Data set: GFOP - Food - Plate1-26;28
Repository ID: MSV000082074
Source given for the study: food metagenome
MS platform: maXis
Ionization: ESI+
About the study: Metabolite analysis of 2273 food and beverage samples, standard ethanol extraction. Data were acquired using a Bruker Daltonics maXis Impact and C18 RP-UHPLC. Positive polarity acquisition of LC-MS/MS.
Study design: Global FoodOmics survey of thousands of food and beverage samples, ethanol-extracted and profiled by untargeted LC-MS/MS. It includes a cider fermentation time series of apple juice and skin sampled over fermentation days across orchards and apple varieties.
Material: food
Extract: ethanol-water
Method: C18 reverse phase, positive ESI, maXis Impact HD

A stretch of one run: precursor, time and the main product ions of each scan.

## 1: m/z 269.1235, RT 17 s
#m/z (Th)|I
138.0542|999
132.0760|937
90.0546|142
94.0639|87
133.0777|59
139.0549|52
224.1384|31
110.0745|23
114.0643|21

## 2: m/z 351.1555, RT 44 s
#m/z (Th)|I
351.1541|999
203.1028|272
103.0532|95
229.0974|71
141.0670|69
260.0988|66
131.0487|61
107.0475|58
259.1060|44
175.0875|35
243.1129|33
111.0537|31

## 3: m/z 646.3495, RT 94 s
#m/z (Th)|I
442.2665|999
312.1549|868
532.2611|749
425.2395|745
329.1816|627
211.1430|615
646.3458|551
197.1283|515
169.1326|317
310.2133|307
183.1509|274
126.0536|268
426.2418|235
533.2654|200
443.2732|190
204.0856|186
232.1303|138
336.1396|136

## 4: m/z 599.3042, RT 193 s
#m/z (Th)|I
243.0979|999
342.1667|607
187.1076|506
314.1705|221
102.0553|166
114.0533|131
244.0952|108
413.2039|102
258.1422|75
343.1734|61
169.0935|59
201.1205|46
215.0999|43
188.1097|40
526.2881|39
141.1041|35
597.3236|35
296.1667|33

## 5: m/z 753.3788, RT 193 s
#m/z (Th)|I
468.2451|999
266.1512|331
469.2492|178
371.1925|122
203.1001|109
258.1420|67
286.1405|58
195.1118|38
267.1443|36
169.0949|36
372.2107|33
479.1902|33

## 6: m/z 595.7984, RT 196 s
#m/z (Th)|I
595.7991|999
424.2491|166
203.1500|115
424.7531|114
464.2554|80
344.1105|77
481.7648|72
229.0788|71
482.2636|71
114.0536|69
482.7635|50
281.1644|46
316.1075|45
184.0694|41
337.1357|39
244.1258|37
340.1904|33
473.1793|33

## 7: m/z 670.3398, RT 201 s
#m/z (Th)|I
243.0972|999
258.1444|945
342.1650|707
169.0958|336
314.1717|260
413.2026|260
329.1815|173
244.0972|151
141.1012|145
259.1464|130
343.1706|119
102.0535|117
114.0535|113
622.0286|110
414.2050|49
315.1763|48
161.0916|47
240.1313|46

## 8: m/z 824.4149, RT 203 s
#m/z (Th)|I
539.2809|999
266.1490|383
540.2864|306
274.1393|130
286.1388|81
541.2860|71
267.1511|56
195.1130|41
258.1463|36
238.1528|34
442.2349|33
551.2776|23
383.1908|23

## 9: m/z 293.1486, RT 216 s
#m/z (Th)|I
139.0493|999
121.0377|398
137.0459|308
293.1456|194
140.0541|71
133.0626|59
159.0795|55

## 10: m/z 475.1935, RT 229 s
#m/z (Th)|I
475.1952|999
331.1140|179
330.1109|174
263.0894|170
362.1283|101
110.0709|62
443.1681|62
333.1234|56
332.1169|51
156.0731|50
347.1086|50
363.1405|42
457.1871|42
184.0747|39
227.0626|39
146.0589|38
473.2123|37
208.0753|35

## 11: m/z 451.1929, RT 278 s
#m/z (Th)|I
451.1929|999
307.1142|516
324.1176|314
295.1133|209
449.1800|192
167.0663|173
448.2068|137
183.0625|99
147.0798|99
296.1190|78
240.0955|75
239.0950|62
308.1232|62
319.1071|62
325.1171|61
161.0947|57
171.1149|57
119.0840|54

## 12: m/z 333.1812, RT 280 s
#m/z (Th)|I
139.0493|999
333.1804|560
121.0397|326
137.0449|293
143.0876|52
140.0532|51
105.0686|49
145.1014|44
85.0289|42
133.1002|40
131.0836|38
79.0551|37
157.0993|28
119.0870|28
159.0555|26
138.0466|26
81.0730|25
135.1124|25

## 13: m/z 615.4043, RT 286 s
#m/z (Th)|I
535.4470|999
536.4515|351
184.0716|112
537.4525|62
517.4404|60
100.0751|42
117.1013|21

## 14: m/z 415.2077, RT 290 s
#m/z (Th)|I
415.2101|999
413.1890|262
329.1346|60
397.2051|47
227.0531|45
131.0849|44
121.0633|41
233.1189|36

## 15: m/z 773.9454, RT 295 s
#m/z (Th)|I
462.2672|999
463.2703|310
480.2774|270
337.2517|206
498.2899|118
464.2679|90
481.2816|80
338.2566|49
499.2925|41
319.2413|38
516.2993|35
126.0217|31
227.1453|29
208.0632|24
482.2791|20

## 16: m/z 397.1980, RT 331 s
#m/z (Th)|I
397.1982|999
328.1299|72
145.0993|70
131.0821|66
107.0484|61
183.1170|53
149.0930|52
381.2023|46
121.0645|42
129.0730|39
107.0854|38
117.0705|36
201.0490|34
159.0774|33

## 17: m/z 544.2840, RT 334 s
#m/z (Th)|I
244.0744|999
202.0631|308
245.0755|187
184.0744|131
216.0797|111
185.0383|88
158.0747|69
141.0441|63
246.0701|53
128.0410|42
544.2830|41
131.0861|33
145.1022|31
417.1968|31
91.0530|29
121.1041|28

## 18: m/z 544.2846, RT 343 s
#m/z (Th)|I
244.0747|999
202.0645|258
245.0783|129
141.0475|78
127.0320|53
158.0732|53
246.0715|46
184.0723|44
185.0391|43
226.0654|32
203.0642|31
198.0690|25
216.0798|24

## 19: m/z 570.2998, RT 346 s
#m/z (Th)|I
244.0745|999
202.0640|265
245.0762|106
469.4156|66
246.0709|45
184.0717|39
158.0741|34
141.0486|32
470.4224|29
131.0855|27
203.0639|26
226.0651|22
200.0860|21
156.0579|21

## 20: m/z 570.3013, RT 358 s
#m/z (Th)|I
244.0748|999
202.0640|335
245.0782|116
141.0469|47
158.0742|47
246.0706|40
203.0638|27
198.0700|25
570.2961|25
185.0387|24
226.0644|24
184.0726|23

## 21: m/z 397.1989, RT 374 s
#m/z (Th)|I
397.1988|999
311.1576|141
107.0858|88
395.2711|86
147.0775|72
312.1240|70
353.1739|66
184.0752|65
93.0710|62
117.0685|61
129.0688|61
121.0603|54

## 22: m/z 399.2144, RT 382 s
#m/z (Th)|I
399.2144|999
184.0723|140
397.2021|119
313.1770|110
314.1786|44
159.1170|32

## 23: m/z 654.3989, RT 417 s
#m/z (Th)|I
184.0729|999
339.1931|535
618.3778|117
340.1967|94
185.0763|62
619.3807|44
654.3981|34

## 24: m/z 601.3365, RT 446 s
#m/z (Th)|I
341.3052|999
184.0728|506
342.3092|258
155.0104|106
173.0182|55
261.0376|51
267.2698|40
343.3111|38
335.0718|37
98.9841|28

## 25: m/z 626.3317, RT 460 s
#m/z (Th)|I
184.0726|999
623.0320|448
441.3205|223
185.0773|170
624.0341|118
623.4105|105
442.3265|73
341.3052|59
541.0103|50
624.3856|48
175.0590|36
622.0304|29
186.0769|28
124.9987|25
342.3101|21

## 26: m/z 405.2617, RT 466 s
#m/z (Th)|I
405.2629|999
307.1862|258
184.0726|137
137.0463|135
403.2440|57
153.0430|48

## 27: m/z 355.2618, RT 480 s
#m/z (Th)|I
184.0731|999
297.2799|124
125.0001|99
185.0760|73
98.9846|46

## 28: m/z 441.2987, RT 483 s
#m/z (Th)|I
441.2976|999
184.0727|830
155.0105|409
341.3048|285

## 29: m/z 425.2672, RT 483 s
#m/z (Th)|I
85.0285|999
425.2670|848
369.3029|483
184.0739|358
144.1014|294
423.2980|84

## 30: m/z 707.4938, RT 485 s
#m/z (Th)|I
707.4935|999
367.2826|867
184.0728|519
368.2861|116
185.0750|43

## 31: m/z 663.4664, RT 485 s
#m/z (Th)|I
663.4673|999
184.0733|133
477.3591|33
367.2814|27
478.3628|11
185.0784|11
137.0586|8

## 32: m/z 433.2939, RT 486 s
#m/z (Th)|I
369.2401|999
401.2667|406
433.2950|362
137.0465|202
370.2453|186
291.1599|142
184.0715|113
402.2713|90
345.2308|46
251.1667|39
223.1645|32
386.2433|32

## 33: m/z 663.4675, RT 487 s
#m/z (Th)|I
184.0728|999
663.4677|947
373.2263|127
477.3590|61
185.0750|54
525.4201|43
357.2332|33
374.2422|31
345.2299|29
341.3066|28
660.3922|28
661.4200|27
125.0010|24
343.2281|24
163.0851|23
231.1582|23

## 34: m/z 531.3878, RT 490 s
#m/z (Th)|I
531.3882|999
184.0731|101
140.0678|18
529.3625|17

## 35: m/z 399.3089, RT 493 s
#m/z (Th)|I
399.3099|999
175.0154|239
231.0775|236
311.2958|159
176.0201|102
184.0766|92
124.9987|85
119.0861|54

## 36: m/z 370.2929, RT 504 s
#m/z (Th)|I
184.0742|999
311.2950|475
86.0975|321
132.1017|202
309.2716|173
329.2014|158
125.0009|154
311.1904|141
368.2551|131
368.4311|125
117.0659|121

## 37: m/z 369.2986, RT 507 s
#m/z (Th)|I
369.2988|999
311.2964|159
367.1961|116
312.3046|63
331.2152|52
309.2795|19
184.0696|18
95.0830|17

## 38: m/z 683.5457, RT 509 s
#m/z (Th)|I
353.2663|999
184.0733|849
354.2713|218
185.0748|57
350.2569|36
495.4072|34
355.2704|30
350.7648|28

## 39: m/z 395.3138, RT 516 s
#m/z (Th)|I
395.3157|999
337.3103|215
184.0745|163
338.3132|59
339.2238|49
337.2125|40

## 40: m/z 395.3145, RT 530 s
#m/z (Th)|I
395.3158|999
184.0721|226
337.3126|66

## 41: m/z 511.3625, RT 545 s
#m/z (Th)|I
511.3604|999
508.5826|451
509.5883|171
184.0722|58
213.0764|27

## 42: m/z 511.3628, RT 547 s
#m/z (Th)|I
511.3620|999
508.5847|398
509.5848|213
509.3476|37
184.0733|28

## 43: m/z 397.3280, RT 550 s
#m/z (Th)|I
397.3293|999
184.0741|189
111.1172|65
145.1005|52

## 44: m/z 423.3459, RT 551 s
#m/z (Th)|I
423.3463|999
184.0746|207
421.2208|47
159.1173|42
138.1320|41

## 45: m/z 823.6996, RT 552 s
#m/z (Th)|I
184.0734|999
423.3459|411
424.3493|108
644.5629|48
290.2467|42
185.0753|41
425.3548|25
626.5534|25
181.1586|22
308.2570|21

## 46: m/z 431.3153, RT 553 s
#m/z (Th)|I
431.3160|999
184.0722|220
124.9977|66
428.3676|56

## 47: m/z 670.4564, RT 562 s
#m/z (Th)|I
670.4575|999
184.0733|453
667.4111|88
668.4124|68
667.4619|54
193.1569|32

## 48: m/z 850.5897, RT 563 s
#m/z (Th)|I
184.0735|999
264.2687|267
508.4742|233
490.4650|151
509.4787|89
478.4636|63
491.4680|61
252.2692|55
265.2721|49
185.0753|47
282.2786|43
832.5807|42
492.4750|31
833.5869|26

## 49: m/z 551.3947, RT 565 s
#m/z (Th)|I
551.3933|999
184.0728|135
549.3399|122
549.3831|62
548.3493|20

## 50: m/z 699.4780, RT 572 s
#m/z (Th)|I
699.4767|999
184.0739|346
697.4557|78
696.4373|42
117.0893|42
185.0729|28
563.3746|27
696.4864|26
313.2733|24
339.2891|21

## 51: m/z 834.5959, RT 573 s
#m/z (Th)|I
264.2693|999
184.0729|938
492.4794|765
493.4820|269
265.2727|192
282.2797|159
474.4696|132
816.5858|128
817.5894|68
252.2691|68
185.0764|57
475.4726|49
462.4700|39
494.4853|35
283.2828|31
818.5917|25
476.4814|24
654.5359|24

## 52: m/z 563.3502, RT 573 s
#m/z (Th)|I
264.2691|999
274.0920|249
265.2726|235
282.2793|165
492.4800|159
197.0443|123
121.0279|119
167.0338|106
252.2690|97
493.4812|76
292.1046|70
151.0375|58
474.4680|56
214.0710|54
179.0349|51
232.0824|47
215.0543|45
256.0823|44

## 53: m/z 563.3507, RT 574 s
#m/z (Th)|I
264.2691|999
274.0929|243
265.2730|222
282.2791|168
492.4804|155
197.0451|123
167.0333|116
252.2693|114
121.0283|99
196.0596|59
292.1032|54
474.4696|54
493.4840|54
179.0342|49
151.0381|48
214.0713|44
232.0811|41
283.2823|41

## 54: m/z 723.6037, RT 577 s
#m/z (Th)|I
723.6030|999
184.0726|205
721.4736|24
721.4230|23
720.5187|16
720.4711|16
361.2826|14
185.0807|11

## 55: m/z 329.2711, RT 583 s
#m/z (Th)|I
184.0741|999
264.2692|818
124.9996|238
327.3454|199
265.2732|99
86.0948|82
326.3429|52
327.1786|40

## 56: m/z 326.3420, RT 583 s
#m/z (Th)|I
326.3428|999
184.0728|440
264.2687|395
125.0007|225
88.0769|87
324.3311|87
86.0960|51
85.1021|43
265.2664|41

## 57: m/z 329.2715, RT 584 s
#m/z (Th)|I
184.0734|999
264.2692|680
124.9998|227
265.2740|143
86.0961|111
185.0777|94
228.2318|47
82.0655|39
98.9840|37

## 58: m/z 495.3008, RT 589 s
#m/z (Th)|I
495.3012|999
184.0720|54

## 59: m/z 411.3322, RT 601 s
#m/z (Th)|I
184.0737|999
124.9983|160
185.0758|116
94.0658|46

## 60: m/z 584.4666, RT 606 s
#m/z (Th)|I
584.4672|999
184.0738|103
582.3911|27
581.3757|24
582.8820|23
568.4409|18

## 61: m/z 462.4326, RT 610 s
#m/z (Th)|I
308.3319|999
309.3335|315
462.4328|214
184.0716|213
336.3273|167
109.1023|132
421.3109|89
310.3438|57
133.1015|55

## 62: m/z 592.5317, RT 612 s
#m/z (Th)|I
290.2489|999
184.0731|536
181.1586|436
308.2583|425
278.2515|331
94.0657|285
574.5241|250
291.2439|220
284.2963|204
556.5163|196
589.4411|146
182.1643|109
273.2192|109
575.5188|108
589.5069|88
112.0754|85
376.3546|85
557.5186|83

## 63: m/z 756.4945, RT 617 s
#m/z (Th)|I
756.4942|999
184.0730|952
365.3072|59
185.0761|52
753.5228|33
193.1587|31
733.4930|31
366.3113|23
307.2999|21
533.3373|21
754.5253|21
194.1629|20
475.2911|20
733.9880|20

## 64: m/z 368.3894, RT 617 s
#m/z (Th)|I
368.3888|999
200.2029|106
145.1003|91
228.2338|71
172.1702|46
366.3688|43
105.0698|43
81.0713|42
83.0854|42
123.1171|41
133.0996|41
184.0720|39
256.2634|38
121.1005|35
147.1126|35
173.1312|33
161.1323|30
107.0882|29

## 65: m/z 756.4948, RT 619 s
#m/z (Th)|I
184.0734|999
756.4934|885
185.0771|64
365.3080|46
753.4988|32
125.0003|23
363.2885|23
754.5015|23
733.4963|22
753.4526|21
475.2896|20

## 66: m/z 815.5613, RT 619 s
#m/z (Th)|I
815.5628|999
184.0730|872
185.0768|68
813.5508|23
812.6246|22
207.9971|19
505.3335|18

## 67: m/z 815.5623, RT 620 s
#m/z (Th)|I
815.5604|999
184.0732|716
185.0748|52
813.5253|24
812.6129|22
447.2877|19
813.6110|18
207.9986|17
812.5368|15
631.5769|15

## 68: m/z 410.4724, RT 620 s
#m/z (Th)|I
410.4726|999
184.0746|127
186.2249|25
125.0016|21
185.0765|19

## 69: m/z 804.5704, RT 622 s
#m/z (Th)|I
184.0734|999
801.5408|126
801.0438|110
185.0761|72
447.2944|70
389.2507|67
505.3362|63
563.3727|61
621.4219|59
679.4573|56
802.0526|54
233.1753|51
802.5419|47
157.1219|45
737.5048|45
738.5178|45
331.2063|43
186.1218|42

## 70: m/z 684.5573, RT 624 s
#m/z (Th)|I
684.5567|999
184.0724|302
682.5269|79
681.5093|79
681.4634|70
682.4329|39
558.4572|36
304.2216|36

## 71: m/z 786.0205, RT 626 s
#m/z (Th)|I
184.0728|999
786.0158|544
185.0748|73
605.5507|62
762.5141|28
783.5682|26
603.5341|23
475.2850|21

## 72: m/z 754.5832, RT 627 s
#m/z (Th)|I
184.0732|999
257.2273|220
274.2541|142
574.5233|117
396.3493|87
292.2593|67
275.2394|66
300.2884|62
185.0762|56
179.1782|53
556.5158|40
135.1169|40
752.5301|40
575.5289|38
109.1005|37
81.0697|35
95.0865|35
258.2251|33

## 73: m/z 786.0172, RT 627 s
#m/z (Th)|I
184.0733|999
786.0154|918
185.0789|73
605.5479|48
762.5121|45
783.5469|30
606.5573|24
782.5244|23
533.3328|20

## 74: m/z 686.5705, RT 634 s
#m/z (Th)|I
686.5708|999
184.0737|290
683.5474|87
684.5531|75
668.5612|70
303.1928|47
221.1539|41
683.4340|36
669.5718|28
684.4356|27
302.2101|26
193.1581|16
650.5459|16
670.5751|16
320.2179|11
290.2505|11
261.1862|10
304.1987|9
